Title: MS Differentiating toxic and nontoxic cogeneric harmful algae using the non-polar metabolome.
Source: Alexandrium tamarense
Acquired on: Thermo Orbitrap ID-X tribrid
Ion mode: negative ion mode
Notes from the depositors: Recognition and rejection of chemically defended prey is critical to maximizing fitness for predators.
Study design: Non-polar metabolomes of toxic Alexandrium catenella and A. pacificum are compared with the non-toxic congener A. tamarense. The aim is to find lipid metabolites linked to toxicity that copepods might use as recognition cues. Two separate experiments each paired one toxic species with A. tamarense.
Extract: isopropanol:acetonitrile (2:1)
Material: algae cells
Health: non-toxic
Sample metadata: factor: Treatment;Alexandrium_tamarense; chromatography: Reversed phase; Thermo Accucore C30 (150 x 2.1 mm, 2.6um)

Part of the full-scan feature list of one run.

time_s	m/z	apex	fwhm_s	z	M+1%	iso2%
285	1391.073	1.2e5	4	1	86	-
285	569.022	1.1e5	14	-	-	-
286	997.555	1.2e5	5	1	74	-
286	1025.550	1.1e5	5	1	98	-
286	658.508	1.3e5	4	-	-	-
286	939.911	1.0e5	3	1	67	-
286	1250.946	9.6e4	6	1	67	-
287	565.456	3.3e5	6	1	43	-
287	514.460	1.9e5	7	1	41	-
287	823.482	1.7e5	6	1	61	-
287	351.008	9.3e4	4	-	-	-
287	745.646	8.5e4	4	-	-	-
287	1085.944	8.5e4	4	1	107	-
287	867.545	4.5e5	5	1	53	15
287	924.657	4.2e5	6	1	69	24
287	789.529	2.6e5	4	1	48	38
287	923.525	1.4e5	6	1	68	-
287	1240.021	1.3e5	3	1	70	-
287	913.536	9.8e4	4	-	-	-
287	804.576	8.2e4	4	-	-	-
288	752.515	4.5e5	4	-	-	-
288	699.476	3.9e5	4	1	50	33
288	917.544	3.1e5	4	1	63	22
288	1007.612	2.6e5	8	-	-	-
288	686.477	2.5e5	5	1	44	40
288	684.524	2.5e5	5	1	38	-
288	990.602	1.7e5	4	1	79	-
288	754.464	1.2e5	4	1	47	-
288	567.510	1.0e5	4	-	-	-
288	1078.682	8.7e4	3	-	-	-
288	676.484	5.0e5	6	-	-	-
288	855.537	5.0e5	5	1	45	17
288	967.508	2.2e5	4	-	-	-
288	627.465	2.0e5	5	1	47	-
288	529.427	1.9e5	4	-	-	-
288	633.473	1.3e5	4	-	-	-
288	1249.943	1.2e5	5	-	-	-
288	1325.974	1.1e5	4	1	88	-
288	963.626	9.3e4	4	-	-	-
288	640.471	9.3e4	3	-	-	-
289	1124.660	4.1e5	4	1	75	31
289	1027.566	2.1e5	4	1	62	-
289	856.579	1.9e5	4	1	42	-
289	769.547	1.7e5	7	1	54	-
289	1131.603	1.6e5	4	1	100	-
289	1103.608	1.2e5	6	1	58	-
289	590.514	9.3e4	4	1	54	-
289	1025.586	8.5e4	5	-	-	-
289	242.987	8.5e4	56	-	-	-
290	843.527	3.1e5	4	1	58	-
290	745.468	2.2e5	6	1	48	-
290	626.492	1.7e5	4	1	32	35
290	702.500	1.5e5	5	-	-	-
290	820.317	1.1e5	4	-	-	-
290	226.995	1.0e5	26	-	-	-
290	821.499	1.0e5	6	-	-	-
290	501.036	9.6e4	36	-	-	-
290	467.014	8.2e4	31	-	-	-
290	299.099	3.8e5	33	-	-	-
290	704.508	2.7e5	4	1	41	-
290	345.104	2.2e5	7	-	-	-
290	513.457	2.1e5	4	-	-	-
290	566.478	1.7e5	4	1	32	-
290	750.498	1.7e5	6	-	-	-
290	174.956	1.4e5	35	-	-	-
290	451.002	1.2e5	27	-	-	-
290	194.989	9.3e4	16	-	-	-
290	213.015	8.2e4	7	-	-	-
291	791.652	5.3e5	5	1	51	14
291	248.961	3.0e5	9	-	-	-
291	591.471	1.7e5	4	1	35	-
291	821.546	1.7e5	6	1	52	-
291	415.021	8.9e4	41	-	-	-
291	397.889	8.7e4	14	-	-	-
291	637.461	3.9e5	4	1	32	-
291	591.572	1.2e5	6	1	45	-
291	677.515	1.1e5	5	-	-	-
292	1035.643	2.0e5	9	1	59	26
292	259.002	1.5e5	34	-	-	-
292	593.082	1.2e5	9	-	-	-
292	358.994	1.1e5	27	-	-	-
292	747.589	1.7e5	6	1	45	-
292	950.673	1.5e5	5	1	65	-
292	771.484	1.3e5	6	1	43	-
293	903.582	2.1e5	4	1	58	-
293	212.911	2.0e5	20	-	-	-
293	355.019	1.7e5	44	-	-	-
293	729.531	1.1e5	6	1	46	-
293	276.992	1.1e5	10	-	-	-
293	351.008	1.1e5	5	-	-	-
293	341.145	9.2e4	30	-	-	-
293	387.026	1.3e5	27	-	-	-
293	582.510	1.2e5	6	-	-	-
293	825.566	8.8e4	4	1	51	-
293	515.016	8.6e4	39	-	-	-
294	899.514	9.9e4	3	1	65	-
294	997.555	9.8e4	6	-	-	-
294	775.507	9.2e4	6	1	63	-
295	583.038	8.2e4	35	-	-	-
295	830.555	1.3e5	5	1	55	-
295	998.558	1.0e5	4	-	-	-
296	1175.630	1.3e5	8	-	-	-
296	750.529	1.2e5	5	1	48	-
296	200.859	1.1e5	8	-	-	-
296	995.539	1.0e5	4	1	59	-
296	810.276	4.2e5	4	1	37	-
296	738.498	2.2e5	5	1	41	-
296	967.508	2.1e5	4	1	70	-
296	844.532	1.4e5	6	1	48	-
296	987.534	1.4e5	8	-	-	-
296	218.989	8.5e4	28	-	-	-
296	1107.703	8.3e4	6	-	-	-
297	614.492	3.5e5	4	1	41	37
297	159.975	3.3e5	6	-	-	-
297	692.508	3.3e5	4	1	49	-
297	156.981	1.4e5	6	-	-	-
297	578.515	1.2e5	4	-	-	-
297	971.554	9.3e4	5	1	66	-
297	721.468	2.3e5	7	1	41	-
297	1201.943	1.6e5	3	1	78	-
297	816.576	9.4e4	6	-	-	-
297	1103.608	9.3e4	3	1	84	-
298	652.484	4.4e5	4	1	16	-
298	1027.566	1.7e5	4	1	75	-
298	455.014	1.4e5	28	-	-	-
298	505.011	1.3e5	26	-	-	-
298	960.679	1.1e5	4	-	-	-
298	300.992	9.6e4	47	-	-	-
298	1176.633	9.3e4	9	1	58	-
298	938.536	4.0e5	6	1	56	17
298	983.540	1.5e5	4	1	91	-
298	609.473	1.1e5	3	-	-	-
298	1286.766	1.0e5	3	-	-	-
298	615.044	9.7e4	23	-	-	-
299	1006.523	1.9e5	6	1	43	-
299	957.524	1.5e5	6	1	57	-
299	283.001	9.0e4	34	-	-	-
299	401.005	8.4e4	12	-	-	-
300	580.494	2.8e5	6	1	33	-
300	1606.129	2.3e5	4	1	100	65
300	1628.110	1.1e5	4	1	94	64
300	433.012	8.7e4	36	-	-	-
300	700.492	3.3e5	5	1	53	38
300	690.463	1.6e5	5	1	37	53
300	699.476	1.4e5	5	1	53	44
300	860.519	1.2e5	6	1	44	-
300	1011.571	1.2e5	6	1	101	-
300	1007.540	1.1e5	3	1	72	-
300	988.537	9.7e4	9	-	-	-
300	855.537	8.5e4	3	-	-	-
300	531.027	8.1e4	30	-	-	-
301	637.461	1.5e5	6	1	40	-
301	650.536	1.1e5	6	-	-	-
301	823.482	1.3e5	6	1	52	-
302	999.534	5.3e5	7	1	78	19
302	753.512	3.5e5	5	1	47	14
302	768.480	3.0e5	5	1	42	26
302	814.470	1.4e5	5	1	50	-
302	483.009	1.2e5	31	-	-	-
302	752.515	1.1e5	6	-	-	-
302	351.008	9.2e4	9	-	-	-
302	606.510	2.2e5	6	1	49	-
302	821.499	1.0e5	4	1	48	-
302	842.592	9.0e4	5	1	54	-
302	1151.762	8.3e4	5	1	69	-
302	405.071	8.2e4	36	-	-	-
303	727.496	2.6e5	7	1	48	-
303	747.589	1.3e5	5	1	52	-
303	1053.660	1.1e5	9	1	71	-
303	368.999	8.5e4	12	-	-	-
303	795.484	8.4e4	4	-	-	-
304	814.561	1.3e5	6	1	38	-
304	1069.663	1.2e5	4	1	68	-
304	617.482	8.8e4	5	-	-	-
304	1025.550	8.6e4	4	1	65	-
305	1013.550	2.7e5	4	1	68	-
305	702.500	2.1e5	6	-	-	-
305	742.539	1.6e5	6	1	53	-
305	241.011	1.3e5	36	-	-	-
305	773.467	9.4e4	4	-	-	-
305	677.584	5.3e5	5	1	42	10
305	770.487	1.1e5	7	-	-	-
305	273.017	1.1e5	25	-	-	-
306	373.010	1.8e5	28	-	-	-
306	1005.683	1.4e5	3	1	67	-
306	855.545	1.3e5	5	1	54	-
306	771.484	3.6e5	6	1	54	11
306	405.017	1.6e5	34	-	-	-
306	437.023	1.5e5	18	-	-	-
306	716.523	1.2e5	9	1	44	-
306	801.565	1.1e5	4	-	-	-
306	683.032	8.9e4	28	-	-	-
306	465.018	8.8e4	37	-	-	-
306	440.998	8.5e4	18	-	-	-
307	423.007	1.3e5	43	-	-	-
307	813.574	1.2e5	5	1	53	-
307	194.989	9.7e4	15	-	-	-
307	180.989	9.1e4	29	-	-	-
307	1173.291	2.3e5	5	1	91	86
307	1005.635	2.0e5	4	1	64	-
